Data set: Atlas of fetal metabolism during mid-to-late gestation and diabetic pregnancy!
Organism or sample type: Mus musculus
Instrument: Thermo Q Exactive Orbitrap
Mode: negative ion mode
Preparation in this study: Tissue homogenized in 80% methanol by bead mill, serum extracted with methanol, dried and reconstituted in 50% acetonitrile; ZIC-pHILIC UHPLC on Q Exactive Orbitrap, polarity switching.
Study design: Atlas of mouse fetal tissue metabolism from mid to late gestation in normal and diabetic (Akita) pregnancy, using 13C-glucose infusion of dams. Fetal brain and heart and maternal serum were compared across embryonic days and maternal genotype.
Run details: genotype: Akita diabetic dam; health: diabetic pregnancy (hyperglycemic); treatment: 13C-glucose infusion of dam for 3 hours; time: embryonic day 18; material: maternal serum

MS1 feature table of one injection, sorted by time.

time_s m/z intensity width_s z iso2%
417 274.976 3.0e5 15 - -
417 322.093 2.9e5 9 - -
417 195.038 2.8e5 21 - -
417 216.992 2.6e5 43 - -
417 157.013 2.4e5 24 - -
417 221.014 2.1e5 31 - -
417 217.113 2.0e5 43 - -
417 147.039 2.0e5 15 - -
417 263.998 2.0e5 24 - -
417 215.073 1.9e5 37 - -
417 185.011 1.9e5 18 - -
417 96.942 1.8e5 9 - -
417 118.035 1.7e5 15 - -
417 215.999 1.5e5 40 - -
417 72.007 1.4e5 18 - -
417 98.954 1.3e5 21 - -
417 298.027 1.3e5 15 - -
417 161.007 1.2e5 27 - -
417 152.882 1.1e5 24 - -
417 150.885 1.1e5 24 - -
417 156.981 1.1e5 18 - -
417 189.075 1.0e5 21 - -
417 96.920 9.9e4 27 - -
417 108.900 9.8e4 27 - -
417 110.897 9.7e4 21 - -
417 118.015 8.5e4 15 - -
417 142.049 8.4e4 37 - -
417 306.011 8.2e4 24 - -
417 238.986 7.8e4 22 - -
417 310.926 6.9e4 18 - -
417 100.969 6.7e4 18 - -
420 363.078 3.7e5 15 - -
420 117.018 1.8e5 70 - -
420 292.102 9.5e4 15 - -
420 304.133 7.9e4 34 - -
420 102.018 7.9e4 61 - -
420 300.119 7.6e4 19 - -
423 376.116 4.4e5 15 - -
423 392.111 4.3e5 12 - -
423 381.133 4.3e5 15 1 -
423 402.103 4.2e5 12 1 -
423 398.096 3.5e5 12 - -
423 403.052 3.5e5 15 - -
423 393.114 3.3e5 12 - -
423 377.119 3.2e5 15 - -
423 195.061 2.8e5 12 - -
423 394.117 2.7e5 12 - -
423 388.122 2.7e5 15 - -
423 378.123 2.3e5 15 - -
423 196.063 1.9e5 24 - -
423 316.113 1.8e5 19 - -
423 405.113 1.6e5 15 - -
423 392.128 1.4e5 15 - -
423 159.065 1.4e5 22 - -
423 380.129 1.0e5 12 - -
423 387.076 1.0e5 15 - -
423 309.006 9.0e4 87 - -
423 281.247 8.2e4 55 - -
426 194.979 5.7e5 18 1 -
426 195.057 5.5e5 15 - -
426 369.082 4.3e5 13 - -
426 91.029 3.4e5 15 - -
426 212.019 1.3e5 15 - -
426 379.126 1.2e5 13 - -
426 121.039 1.0e5 19 - -
426 155.058 8.8e4 13 - -
426 178.042 8.5e4 15 - -
426 190.038 8.3e4 15 - -
426 124.999 6.0e4 15 - -
429 282.064 5.1e5 22 1 -
429 215.068 5.1e5 22 - -
429 352.091 2.2e5 16 - -
429 359.108 2.1e5 16 - -
429 217.066 1.8e5 31 - -
429 221.090 1.6e5 34 - -
429 170.055 1.6e5 19 - -
429 345.102 1.5e5 16 - -
429 288.084 1.4e5 19 - -
429 318.040 1.1e5 13 - -
429 318.094 9.6e4 15 - -
429 277.032 8.4e4 43 - -
429 337.098 7.5e4 15 - -
432 181.964 4.2e5 16 - -
432 372.128 3.9e5 34 - -
432 282.050 3.5e5 25 - -
432 334.124 2.9e5 19 - -
432 221.017 2.4e5 37 - -
432 144.005 2.2e5 40 - -
432 103.997 2.2e5 49 - -
432 223.055 2.2e5 37 - -
432 293.009 1.8e5 28 - -
432 292.034 1.6e5 13 - -
432 183.961 1.5e5 13 - -
432 217.070 1.3e5 61 - -
432 194.037 1.3e5 40 - -
432 215.014 1.1e5 43 - -
432 347.073 9.3e4 19 - -
432 340.144 8.9e4 13 - -
435 217.062 2.8e5 18 - -
435 310.113 2.4e5 12 - -
435 547.166 1.9e5 34 - -
435 553.186 1.8e5 34 1 -
435 279.076 1.7e5 18 - -
435 216.070 1.6e5 19 - -
435 281.026 1.6e5 21 - -
435 225.053 1.2e5 34 - -
435 548.169 1.2e5 34 - -
435 89.032 1.2e5 28 - -
435 549.173 9.5e4 31 - -
435 552.186 7.6e4 31 - -
435 216.984 7.2e4 31 - -
435 244.963 6.2e4 25 - -
435 284.266 4.8e4 46 - -
438 95.012 4.5e5 31 - -
438 316.144 4.4e5 18 - -
438 379.144 2.9e5 31 - -
438 121.040 2.7e5 28 - -
438 511.158 2.5e5 15 - -
438 215.045 2.5e5 40 - -
438 164.054 2.5e5 31 - -
438 123.995 2.4e5 15 - -
438 434.134 2.2e5 18 - -
438 123.986 2.1e5 24 - -
438 132.037 1.9e5 34 - -
438 215.009 1.9e5 22 - -
438 215.048 1.9e5 19 - -
438 268.102 1.9e5 18 - -
438 636.172 1.7e5 12 - -
438 376.133 1.7e5 37 - -
438 294.027 1.7e5 24 - -
438 407.078 1.6e5 22 - -
438 386.144 1.6e5 12 - -
438 435.137 1.4e5 21 - -
438 382.046 1.3e5 28 - -
438 343.089 1.1e5 15 - -
438 133.040 1.1e5 31 - -
438 255.075 1.1e5 15 - -
438 214.071 9.5e4 12 - -
438 145.048 9.5e4 46 - -
438 277.057 9.2e4 21 - -
438 187.071 9.1e4 15 - -
438 88.048 8.5e4 12 - -
438 88.029 7.7e4 15 - -
438 88.061 6.9e4 15 - -
438 218.127 6.1e4 31 - -
438 494.124 6.1e4 18 - -
438 556.196 5.7e4 31 - -
438 279.232 5.1e4 21 - -
441 362.128 5.4e5 28 1 -
441 505.103 3.9e5 18 - -
441 184.071 3.3e5 31 - -
441 103.029 2.9e5 31 - -
441 123.999 2.6e5 21 - -
441 364.134 2.5e5 28 - -
441 122.043 2.4e5 34 - -
441 117.036 2.0e5 31 - -
441 124.013 1.9e5 18 - -
441 630.117 1.9e5 15 - -
441 100.029 1.3e5 37 - -
441 166.061 1.1e5 24 - -
441 527.085 1.0e5 12 - -
441 228.080 1.0e5 22 - -
441 246.097 9.6e4 15 - -
441 96.016 8.9e4 21 - -
441 390.142 6.8e4 31 - -
441 165.057 6.4e4 18 - -
441 259.011 6.3e4 12 - -
441 555.192 6.0e4 12 - -
441 170.117 5.8e4 40 - -
441 199.169 5.6e4 46 - -
444 214.946 5.5e5 15 - -
444 149.053 5.2e5 31 - -
444 215.113 4.4e5 21 - -
444 175.019 3.8e5 12 - -
444 116.033 3.6e5 31 - -
444 499.049 3.4e5 18 - -
444 136.050 3.0e5 31 - -
444 309.086 2.6e5 18 - -
444 371.158 2.0e5 28 - -
444 83.012 1.9e5 34 - -
444 216.942 1.8e5 22 - -
444 438.147 1.8e5 21 - -
444 90.017 1.7e5 31 - -
444 99.007 1.7e5 61 - -
444 368.147 1.2e5 28 - -
444 232.081 1.1e5 15 - -
444 624.062 1.1e5 12 - -
444 89.001 1.0e5 28 - -
444 178.990 1.0e5 15 - -
444 210.981 9.1e4 15 - -
444 182.897 9.0e4 52 - -
444 380.089 7.6e4 12 - -
444 101.012 6.6e4 21 - -
444 154.086 5.7e4 37 - -
447 145.106 5.1e5 15 - -
447 124.010 3.8e5 28 - -
447 145.054 3.6e5 21 - -
447 125.003 3.1e5 21 - -
447 124.012 2.6e5 21 - -
447 124.015 2.2e5 18 - -
447 125.023 2.2e5 31 - -
447 222.061 2.1e5 31 - -
447 145.065 1.9e5 25 - -
447 112.050 1.8e5 52 - -
447 327.067 1.7e5 15 - -
447 73.028 1.5e5 40 - -
447 86.031 1.2e5 28 - -
447 521.030 1.2e5 18 - -
447 145.071 1.0e5 12 - -
447 312.085 9.7e4 15 - -
447 179.028 9.2e4 24 - -
447 179.118 8.8e4 22 - -
447 148.050 8.5e4 25 - -
447 179.063 7.9e4 22 - -
447 239.139 7.5e4 27 - -
447 162.956 7.1e4 55 - -
447 225.060 6.9e4 28 - -
447 152.034 6.4e4 40 - -
447 113.054 5.5e4 18 - -
451 330.140 4.8e5 19 - -
451 146.057 4.3e5 19 - -
451 300.038 3.8e5 19 - -
451 202.071 3.5e5 22 - -
451 115.002 3.2e5 25 - -
451 124.024 2.2e5 19 - -
451 253.055 1.8e5 21 - -
451 492.117 1.6e5 28 1 -
451 286.976 1.6e5 19 - -
451 125.034 1.5e5 19 - -
451 175.084 1.5e5 16 - -
451 173.044 1.4e5 28 - -
451 142.997 1.3e5 19 - -
451 272.999 1.1e5 21 - -
451 89.044 1.1e5 24 - -
451 176.022 1.1e5 25 - -
451 191.055 1.1e5 30 - -
451 498.137 1.0e5 28 - -
451 242.050 1.0e5 21 - -
451 72.991 9.7e4 58 - -
451 175.051 7.8e4 12 - -
451 99.043 6.6e4 36 - -
451 167.056 5.9e4 40 - -
451 97.028 5.6e4 31 - -
451 113.010 5.4e4 21 - -
451 173.990 4.9e4 18 - -
451 103.002 4.8e4 25 - -
454 313.111 5.1e5 15 - -
454 145.078 4.3e5 22 1 -
454 178.033 3.3e5 18 - -
454 291.130 3.1e5 16 - -
454 335.093 3.0e5 31 - -
454 145.108 2.8e5 18 - -
454 188.102 2.5e5 15 - -
454 145.084 2.0e5 12 - -
454 167.042 2.0e5 21 - -
454 181.043 1.7e5 18 - -
454 356.148 1.6e5 16 - -
454 181.037 1.5e5 19 - -
454 369.093 1.3e5 15 - -
454 182.935 1.1e5 79 - -
454 147.047 9.3e4 19 - -
454 211.000 8.6e4 19 - -
454 195.087 8.5e4 12 - -
454 550.176 8.2e4 31 - -
454 205.016 7.2e4 15 - -
454 325.183 6.4e4 15 - -
454 303.104 6.2e4 19 - -
454 337.088 6.1e4 16 - -
454 194.028 6.0e4 28 - -
454 366.082 5.9e4 12 - -
454 417.186 5.5e4 34 - -
457 113.034 4.3e5 18 - -
457 363.072 4.1e5 18 - -
457 317.128 3.3e5 18 - -
457 272.107 2.4e5 15 - -
457 203.019 2.1e5 12 - -
457 314.116 1.9e5 12 - -
457 114.018 1.7e5 22 - -
457 299.096 1.6e5 19 - -
457 137.006 1.5e5 18 - -
457 362.076 1.3e5 15 - -
457 391.100 1.3e5 12 - -
457 175.030 1.3e5 16 - -
457 161.055 1.2e5 18 - -
457 236.076 1.2e5 15 - -
457 190.034 1.1e5 31 - -
457 269.097 8.8e4 12 - -
457 249.054 8.7e4 18 - -
457 381.082 6.9e4 37 - -
460 217.081 4.1e5 18 1 -
460 267.071 2.8e5 18 - -
460 293.098 2.5e5 15 - -
460 379.067 2.4e5 15 - -
460 367.050 2.3e5 12 - -
460 218.065 1.6e5 15 - -
460 196.027 1.5e5 15 - -
460 111.007 1.3e5 70 - -
460 122.001 1.3e5 18 - -
460 259.056 1.3e5 18 - -
460 220.091 9.1e4 15 - -
460 159.028 8.1e4 18 - -
460 299.117 8.1e4 52 - -
463 273.006 4.4e5 21 - -
463 166.016 4.4e5 15 - -
463 324.092 4.2e5 18 - -
463 299.023 2.7e5 12 - -
463 444.170 1.9e5 15 - -
463 341.107 1.3e5 15 - -
463 264.108 1.1e5 15 - -
463 207.013 8.5e4 15 - -
466 145.049 3.5e5 24 - -
466 512.101 2.8e5 18 - -
466 578.148 2.3e5 15 - -
466 225.098 1.5e5 18 - -
466 231.061 8.7e4 15 - -
469 454.043 4.1e5 18 - -
469 130.999 3.1e5 15 - -
469 584.078 1.8e5 12 - -
469 461.081 1.7e5 12 - -
469 80.119 1.6e5 18 - -
472 291.033 5.5e5 24 - -
472 344.004 4.9e5 18 - -
472 462.065 3.0e5 15 - -
472 328.979 2.3e5 18 - -
472 540.115 1.4e5 12 - -
472 171.497 1.2e5 12 - -
475 163.982 5.5e5 18 - -
475 164.019 4.8e5 15 - -
475 824.083 4.5e5 12 2 -
475 72.770 4.0e5 15 - -
475 168.005 3.8e5 21 - -
475 169.975 3.7e5 21 - -
475 291.017 3.4e5 30 - -
475 616.094 3.1e5 15 1 -
475 244.000 2.4e5 18 - -
475 73.229 1.6e5 15 - -
475 140.000 1.0e5 12 - -
475 141.980 7.0e4 21 - -
478 80.120 5.7e5 12 - -
478 663.057 5.5e5 15 - -
478 328.991 5.3e5 24 - -
478 329.086 5.1e5 15 - -
478 725.058 5.1e5 15 - -
478 145.036 4.8e5 24 - -
478 337.018 4.6e5 21 - -
478 156.014 3.6e5 18 - -
478 329.061 3.4e5 18 - -
478 583.171 3.3e5 24 1 -
478 284.031 3.0e5 18 - -
478 90.970 2.5e5 18 - -
478 312.971 2.3e5 16 - -
478 311.018 2.3e5 21 - -
478 183.990 1.8e5 27 - -
478 110.007 1.6e5 15 - -
478 384.986 1.4e5 12 - -
478 156.047 1.3e5 16 - -
478 369.008 1.3e5 21 - -
478 621.118 1.3e5 18 - -
478 73.342 1.3e5 12 - -
478 125.985 1.2e5 18 - -
478 810.104 1.2e5 16 - -
478 80.231 1.1e5 12 - -
478 600.117 1.1e5 18 - -
478 665.067 1.0e5 27 - -
478 82.508 8.8e4 12 - -
478 275.045 7.6e4 80 - -
478 112.959 6.9e4 137 - -
481 329.068 5.6e5 21 - -
481 164.024 5.5e5 21 - -
481 321.040 5.5e5 15 2 -
481 647.081 4.9e5 15 1 -
481 290.955 4.7e5 21 - -
481 312.910 4.6e5 27 - -
481 328.984 4.5e5 24 - -
481 163.994 4.5e5 18 - -
481 247.092 4.4e5 27 - -
481 155.968 4.2e5 28 - -
481 291.115 4.2e5 21 - -
481 247.016 4.1e5 16 - -
481 291.045 3.5e5 24 - -
481 312.998 3.5e5 9 - -
481 156.034 2.9e5 18 - -
481 156.027 2.7e5 18 - -
481 268.054 2.5e5 16 - -
481 71.454 2.5e5 15 - -
481 71.567 2.4e5 12 - -
481 273.072 2.3e5 24 - -
481 156.006 2.3e5 13 - -
481 291.153 2.1e5 21 - -
481 155.995 2.1e5 15 - -
481 827.079 2.0e5 15 - -
481 313.130 1.8e5 22 - -
481 295.040 1.7e5 16 - -
481 826.080 1.6e5 15 - -
481 272.031 1.2e5 21 - -
481 524.138 8.3e4 21 - -
481 187.071 6.5e4 24 - -
484 941.169 4.7e5 16 1 59
484 78.263 4.6e5 18 - -
484 247.517 3.9e5 13 - -
